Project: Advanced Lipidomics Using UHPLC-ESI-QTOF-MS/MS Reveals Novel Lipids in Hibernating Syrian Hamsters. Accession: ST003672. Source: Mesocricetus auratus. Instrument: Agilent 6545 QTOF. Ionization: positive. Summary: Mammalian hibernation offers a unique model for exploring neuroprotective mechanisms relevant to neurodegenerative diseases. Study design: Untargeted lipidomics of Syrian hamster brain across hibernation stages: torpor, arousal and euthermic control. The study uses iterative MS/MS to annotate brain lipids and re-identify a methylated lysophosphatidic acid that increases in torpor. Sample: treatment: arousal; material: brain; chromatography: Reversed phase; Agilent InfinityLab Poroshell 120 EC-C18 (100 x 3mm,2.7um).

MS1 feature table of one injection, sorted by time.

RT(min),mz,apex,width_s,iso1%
8.34,251.185,7.0e2,72,-
8.36,484.384,4.9e2,16,-
8.38,105.029,1.3e3,68,-
8.38,579.535,1.2e3,10,43
8.38,126.127,5.1e2,12,-
8.39,774.645,1.7e3,8,44
8.39,598.628,7.0e2,21,-
8.39,629.550,6.3e2,11,56
8.41,792.553,1.7e3,22,49
8.41,279.158,6.0e2,53,-
8.41,861.544,5.7e2,10,-
8.41,242.977,5.6e2,61,-
8.41,318.278,5.4e2,73,-
8.43,796.585,4.0e3,9,47
8.43,810.523,1.5e3,9,-
8.43,367.270,8.6e2,33,-
8.43,170.998,7.5e2,78,-
8.43,206.913,6.9e2,62,-
8.43,692.558,5.9e2,14,-
8.43,232.930,5.0e2,25,-
8.43,210.113,4.9e2,30,-
8.44,791.548,6.6e2,15,-
8.44,385.178,4.9e2,39,-
8.46,816.591,2.2e3,11,58
8.46,787.501,6.7e2,13,-
8.46,202.962,4.9e2,47,-
8.48,190.942,1.9e3,75,-
8.48,716.551,7.3e2,40,57
8.49,764.520,2.5e3,12,51
8.49,800.661,1.0e3,8,48
8.49,752.660,9.3e2,26,-
8.49,850.557,8.3e2,14,40
8.49,655.564,5.2e2,5,-
8.51,786.500,1.4e3,13,-
8.51,846.604,7.0e2,13,-
8.53,804.622,2.7e3,10,49
8.53,834.480,1.3e3,11,50
8.53,800.591,6.4e2,8,-
8.53,831.648,6.2e2,11,-
8.53,890.480,5.9e2,8,-
8.53,932.586,5.1e2,9,-
8.54,874.493,2.8e3,10,57
8.54,808.665,1.8e3,9,49
8.54,900.489,8.3e2,10,59
8.54,877.469,7.1e2,12,82
8.54,580.577,6.8e2,26,-
8.54,129.109,6.6e2,54,-
8.54,498.401,6.6e2,31,-
8.54,258.181,6.0e2,62,-
8.56,866.638,3.6e3,7,54
8.56,443.344,8.5e2,121,-
8.56,485.440,6.5e2,22,-
8.56,361.224,5.5e2,35,-
8.56,850.451,5.3e2,9,-
8.56,1496.044,5.0e2,5,103
8.58,792.589,2.4e3,10,48
8.58,980.438,1.9e3,10,58
8.58,429.375,1.0e3,61,-
8.58,830.646,8.5e2,13,-
8.58,1062.441,6.0e2,11,-
8.58,566.428,5.6e2,36,-
8.59,778.538,3.4e3,9,49
8.59,830.566,1.9e3,13,42
8.59,188.968,1.1e3,69,-
8.59,832.489,7.7e2,5,-
8.59,912.638,6.5e2,8,-
8.59,477.311,5.4e2,75,-
8.61,445.371,1.5e3,11,44
8.61,890.655,9.8e2,9,57
8.61,800.520,7.4e2,10,-
8.61,558.430,6.2e2,23,-
8.61,241.039,5.7e2,61,-
8.63,164.924,8.8e2,66,-
8.63,172.097,5.0e2,68,-
8.63,479.404,4.8e2,41,-
8.64,658.510,1.2e3,216,-
8.64,116.144,1.1e3,7,-
8.64,887.562,1.0e3,11,74
8.64,110.084,5.5e2,8,-
8.66,605.550,3.5e3,10,47
8.68,754.538,9.8e2,8,52
8.68,413.266,6.2e2,85,-
8.68,909.544,6.1e2,12,-
8.69,112.112,1.0e3,24,-
8.69,812.661,1.0e3,7,57
8.69,226.134,7.7e2,93,-
8.69,409.372,6.7e2,98,-
8.69,345.232,6.3e2,92,-
8.69,103.956,6.0e2,76,-
8.71,393.297,6.4e2,90,-
8.71,157.140,5.9e2,29,-
8.71,794.651,5.7e2,8,77
8.71,794.566,4.9e2,15,-
8.73,860.539,1.3e3,24,53
8.74,674.511,1.2e3,11,41
8.74,812.499,5.5e2,15,-
8.74,780.633,5.4e2,7,-
8.74,298.346,5.3e2,51,-
8.74,704.522,5.2e2,10,-
8.76,900.510,2.8e3,11,53
8.76,1006.454,1.6e3,13,-
8.76,860.495,1.3e3,12,57
8.76,854.637,1.1e3,9,42
8.76,758.649,1.0e3,9,51
8.76,882.522,6.9e2,28,-
8.76,982.512,6.1e2,10,-
8.76,1088.458,5.7e2,9,69
8.76,804.555,5.7e2,14,-
8.76,192.138,5.3e2,80,-
8.78,409.321,2.5e3,12,-
8.78,818.605,1.5e3,8,47
8.78,868.652,7.2e2,11,-
8.78,903.486,6.9e2,14,-
8.78,916.497,6.4e2,12,63
8.78,776.625,5.8e2,10,-
8.78,154.142,5.4e2,8,-
8.78,755.614,5.2e2,7,-
8.78,149.100,5.2e2,56,-
8.78,436.267,5.1e2,10,-
8.78,876.465,5.0e2,10,-
8.78,1548.079,5.0e2,6,89
8.79,892.653,8.7e2,11,58
8.79,926.503,8.5e2,10,47
8.79,813.617,8.1e2,9,59
8.79,396.308,6.8e2,15,-
8.79,864.571,6.3e2,14,62
8.79,370.387,6.2e2,59,-
8.79,458.324,5.7e2,22,-
8.79,324.230,5.0e2,28,-
8.79,228.983,5.0e2,9,-
8.81,741.598,1.0e3,10,67
8.81,1007.457,1.0e3,13,-
8.81,564.535,7.8e2,9,-
8.81,582.546,7.6e2,11,43
8.81,132.102,6.3e2,41,-
8.81,851.557,5.6e2,6,-
8.83,782.559,1.6e3,10,55
8.83,824.590,6.3e2,7,-
8.83,904.500,5.7e2,18,-
8.83,228.194,5.3e2,24,-
8.84,848.583,1.9e3,9,60
8.84,178.128,8.2e2,11,-
8.84,204.123,5.6e2,55,-
8.86,638.607,9.9e2,21,-
8.86,810.508,8.4e2,7,72
8.88,810.702,7.9e2,26,57
8.88,164.927,7.5e2,8,-
8.88,842.570,6.9e2,21,-
8.89,792.589,3.6e3,13,47
8.89,773.529,1.1e3,8,-
8.89,822.600,7.5e2,15,58
8.89,489.394,5.3e2,23,-
8.89,566.427,4.9e2,22,-
8.91,622.524,1.9e3,20,25
8.91,171.156,6.7e2,39,-
8.91,337.147,6.1e2,68,-
8.91,357.147,5.5e2,65,-
8.91,795.510,5.4e2,8,-
8.91,132.139,4.9e2,57,-
8.93,525.498,6.8e2,41,-
8.93,240.155,4.9e2,7,-
8.94,563.467,1.1e3,18,-
8.94,386.381,5.4e2,48,-
8.96,621.519,3.9e3,22,-
8.96,178.125,1.1e3,50,-
8.96,585.445,1.0e3,29,-
8.96,576.475,8.1e2,9,-
8.96,742.575,7.8e2,15,-
8.96,100.112,5.9e2,23,-
8.98,730.537,1.4e3,14,50
8.98,956.439,1.1e3,9,65
8.98,810.481,9.9e2,7,59
8.99,850.494,2.0e3,11,51
8.99,744.492,7.9e2,19,67
8.99,1037.270,6.1e2,6,89
8.99,853.469,5.9e2,10,-
8.99,794.595,5.5e2,12,-
8.99,1038.444,5.1e2,4,-
8.99,455.348,5.0e2,28,-
9.01,754.538,3.6e3,11,48
9.01,876.493,7.4e2,8,-
9.01,523.519,6.6e2,18,-
9.01,743.577,5.2e2,9,-
9.01,338.255,4.8e2,10,-
9.03,364.342,6.2e2,92,-
9.04,804.262,2.1e3,8,67
9.04,845.289,1.6e3,10,80
9.04,355.368,6.7e2,42,-
9.04,586.453,6.2e2,48,-
9.04,210.113,5.5e2,26,-
9.06,606.551,5.1e2,6,-
9.08,639.614,1.6e3,24,52
9.08,861.584,1.3e3,10,56
9.08,790.541,8.5e2,16,-
9.08,791.543,7.2e2,6,-
9.08,933.588,6.8e2,8,-
9.08,754.090,6.6e2,6,-
9.08,652.411,5.2e2,24,-
9.08,272.259,4.9e2,12,-
9.09,768.555,3.4e3,11,-
